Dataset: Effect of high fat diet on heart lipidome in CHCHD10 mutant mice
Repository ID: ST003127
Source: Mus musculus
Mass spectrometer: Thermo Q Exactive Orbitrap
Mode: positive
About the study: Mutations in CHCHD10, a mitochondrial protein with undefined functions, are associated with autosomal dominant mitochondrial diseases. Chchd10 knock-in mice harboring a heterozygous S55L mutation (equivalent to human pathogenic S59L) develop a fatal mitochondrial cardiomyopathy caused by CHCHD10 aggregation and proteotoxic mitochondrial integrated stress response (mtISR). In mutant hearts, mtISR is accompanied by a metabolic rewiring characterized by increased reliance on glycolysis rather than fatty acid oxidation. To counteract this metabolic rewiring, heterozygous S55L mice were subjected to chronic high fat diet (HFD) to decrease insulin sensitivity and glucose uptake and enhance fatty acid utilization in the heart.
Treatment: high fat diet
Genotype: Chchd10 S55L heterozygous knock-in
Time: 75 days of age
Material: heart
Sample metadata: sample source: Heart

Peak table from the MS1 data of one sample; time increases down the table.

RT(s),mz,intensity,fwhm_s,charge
1358,735.4961,3.7e5,7,-
1358,817.7094,3.6e5,14,-
1358,1051.8398,3.6e5,7,1
1360,1034.8146,1.1e6,12,1
1360,370.4039,9.4e5,9,1
1360,900.7407,4.8e5,10,1
1360,1180.9090,3.2e5,6,-
1360,578.5865,3.0e5,7,-
1361,607.5642,4.7e6,10,1
1361,633.5803,2.8e6,9,1
1361,599.5430,2.4e6,14,-
1361,782.6837,9.9e5,15,1
1361,651.5901,5.6e5,9,-
1361,784.6404,5.5e5,7,1
1361,677.6603,4.8e5,10,-
1361,652.5939,4.0e5,9,-
1361,762.5970,3.1e5,39,-
1362,620.7058,5.1e6,9,1
1362,341.3044,3.1e6,10,1
1362,634.5403,2.9e6,13,1
1362,720.6497,2.2e6,8,1
1362,685.6107,2.1e6,8,1
1362,650.5216,1.9e6,27,-
1362,874.7226,1.8e6,13,1
1362,808.7021,1.6e6,13,1
1362,702.6374,1.4e6,8,1
1362,815.6996,1.2e6,10,-
1362,369.3358,8.9e5,8,1
1362,1014.7868,3.6e5,9,1
1362,895.7383,3.4e5,12,-
1363,583.5661,2.6e6,8,1
1363,339.2888,2.1e6,16,1
1363,587.5040,1.1e6,10,1
1363,639.6481,8.1e5,8,1
1363,712.6816,6.0e5,12,1
1363,676.9991,3.2e5,19,-
1363,850.7831,2.9e5,8,-
1364,565.5541,3.8e6,7,1
1364,609.5808,2.9e6,8,1
1364,591.5707,2.7e6,8,1
1364,737.7477,2.2e6,8,1
1364,811.6015,1.5e6,41,-
1364,614.6219,1.1e6,7,1
1364,676.6577,9.7e5,13,-
1364,723.7312,8.1e5,8,1
1364,682.6694,7.3e5,9,1
1364,784.5841,7.0e5,37,-
1364,1010.8123,6.8e5,8,1
1364,658.6469,6.4e5,10,1
1364,876.8006,5.9e5,36,1
1364,759.5721,5.3e5,8,-
1364,881.7567,5.3e5,15,-
1364,900.7991,4.3e5,16,1
1364,903.8180,3.8e5,12,-
1364,848.7676,3.2e5,20,1
1364,606.6090,3.0e5,6,-
1364,813.6165,2.9e5,9,-
1364,837.6175,2.8e5,20,-
1365,651.5344,2.1e6,16,1
1365,751.7641,1.6e6,8,1
1365,708.6965,1.4e6,7,1
1365,696.6125,1.2e6,8,1
1365,694.6802,1.2e6,8,1
1365,792.5525,1.2e6,9,-
1365,608.6323,7.5e5,8,1
1365,806.5692,5.2e5,40,-
1365,672.6254,4.0e5,5,-
1365,310.3099,2.9e5,9,-
1365,613.5170,2.8e5,8,1
1367,1058.8354,2.1e6,10,1
1367,1032.8198,1.6e6,8,1
1367,661.6116,1.4e6,7,1
1367,722.6270,1.0e6,10,1
1367,855.7424,9.5e5,12,1
1367,1128.3141,8.6e5,7,1
1367,626.6059,6.9e5,12,1
1367,678.6385,6.7e5,10,1
1367,1042.8163,5.9e5,7,1
1367,830.7287,3.5e5,8,-
1367,742.6110,3.0e5,7,-
1368,872.7099,2.8e6,8,1
1368,635.5955,2.0e6,8,1
1368,617.5840,1.1e6,7,1
1368,760.6436,1.0e6,13,1
1368,865.7665,6.9e5,14,-
1368,912.7628,5.5e5,21,1
1368,548.4735,4.7e5,7,-
1368,600.5882,4.5e5,13,-
1368,882.7658,4.5e5,14,-
1368,944.7383,4.3e5,16,-
1368,660.9513,4.0e5,12,-
1368,670.5971,3.8e5,13,-
1368,822.7168,3.3e5,8,-
1368,990.7850,3.2e5,9,-
1368,383.3301,3.2e5,23,-
1368,482.4044,3.1e5,15,-
1369,834.7163,1.5e6,21,1
1369,619.5261,3.2e5,14,-
1370,835.4853,8.6e5,13,-
1370,796.7000,7.1e5,13,1
1370,708.6482,6.6e5,14,1
1370,652.6237,5.4e5,13,1
1370,1171.7525,5.3e5,12,1
1370,699.5936,4.7e5,13,-
1370,570.4561,2.8e5,17,-
1371,860.7320,2.0e6,14,1
1371,682.6333,9.7e5,11,1
1371,886.7468,9.6e5,27,1
1371,786.6564,7.8e5,19,-
1371,1028.8012,6.6e5,9,1
1371,852.5149,5.5e5,14,-
1371,704.6898,4.9e5,10,1
1371,384.4193,3.2e5,6,-
1371,1054.8177,3.0e5,14,1
1371,945.7422,2.9e5,15,-
1371,389.3445,2.9e5,9,-
1372,636.5542,8.6e5,11,-
1372,934.8042,8.1e5,30,1
1372,908.7884,5.7e5,18,-
1372,785.5872,3.6e5,39,-
1372,836.6750,3.2e5,14,-
1374,828.6488,2.5e6,8,1
1374,726.6948,5.0e5,11,-
1374,910.7486,4.0e5,12,1
1374,810.6587,4.0e5,14,1
1374,836.4908,3.9e5,9,-
1375,653.6622,2.7e6,8,1
1375,892.7179,8.6e5,7,1
1375,794.6189,8.5e5,9,-
1375,782.5700,5.7e5,42,-
1375,902.8149,4.9e5,29,-
1375,793.6127,3.6e5,8,-
1375,385.2728,3.5e5,8,-
1375,661.9501,3.3e5,16,-
1375,820.8454,3.1e5,9,-
1375,656.6161,2.9e5,6,-
1375,647.5961,2.7e5,7,-
1376,1068.3475,4.6e6,7,1
1376,664.6592,2.7e6,9,1
1376,684.6126,1.9e6,12,-
1376,646.6479,1.8e6,9,1
1376,696.6852,1.1e6,9,1
1376,754.6695,1.0e6,7,1
1376,713.6427,9.0e5,7,1
1376,730.6688,7.1e5,7,-
1376,653.5487,6.6e5,8,1
1376,1182.9259,4.9e5,7,1
1376,909.7918,3.6e5,13,-
1376,714.5859,2.8e5,42,-
1377,736.6435,3.9e6,8,1
1377,615.5336,1.2e6,21,1
1377,1004.8026,9.6e5,7,1
1377,782.6432,8.1e5,7,1
1377,838.6938,4.7e5,6,-
1377,664.9442,2.8e5,19,-
1377,738.0574,2.8e5,11,-
1378,710.6283,4.2e6,8,1
1378,762.6593,2.7e6,9,1
1378,704.6544,1.1e6,6,-
1378,728.6535,6.5e5,6,1
1378,1189.7596,3.9e5,6,-
1378,970.8386,3.6e5,5,-
1378,794.7201,3.0e5,7,-
1378,820.7380,2.8e5,6,-
1378,807.5720,2.7e5,12,-
1379,892.7934,1.9e6,15,-
1379,687.6268,1.8e6,6,1
1379,919.8135,1.0e6,7,-
1379,866.7764,8.8e5,18,-
1379,1187.7504,8.3e5,6,-
1379,549.4867,7.5e5,8,1
1379,829.6945,5.4e5,7,1
1379,894.8053,5.0e5,8,-
1379,857.7570,4.4e5,8,1
1379,663.9486,3.8e5,20,-
1381,809.4903,2.3e6,7,-
1381,836.7313,2.2e6,9,1
1381,696.6491,2.0e6,8,-
1381,722.6638,2.0e6,9,1
1381,789.6790,1.6e6,20,-
1381,1042.8183,1.6e6,5,1
1381,810.7166,1.4e6,8,1
1381,980.8029,8.8e5,5,-
1381,636.7008,6.3e5,5,-
1382,531.4074,2.8e6,160,-
1383,629.5488,5.6e6,20,1
1383,327.3040,4.2e6,8,1
1383,575.4085,3.8e6,9,1
1383,862.7469,3.1e6,18,-
1383,823.6573,2.2e6,8,1
1383,367.3354,1.5e6,8,-
1383,313.2885,1.5e6,11,-
1383,731.5754,1.3e6,9,-
1383,725.5482,1.2e6,6,-
1383,285.2571,1.2e6,9,-
1383,383.3666,1.1e6,6,-
1383,381.2417,1.1e6,7,-
1383,597.5386,8.0e5,9,-
1383,493.3305,4.8e5,11,-
1384,699.5340,5.7e6,9,1
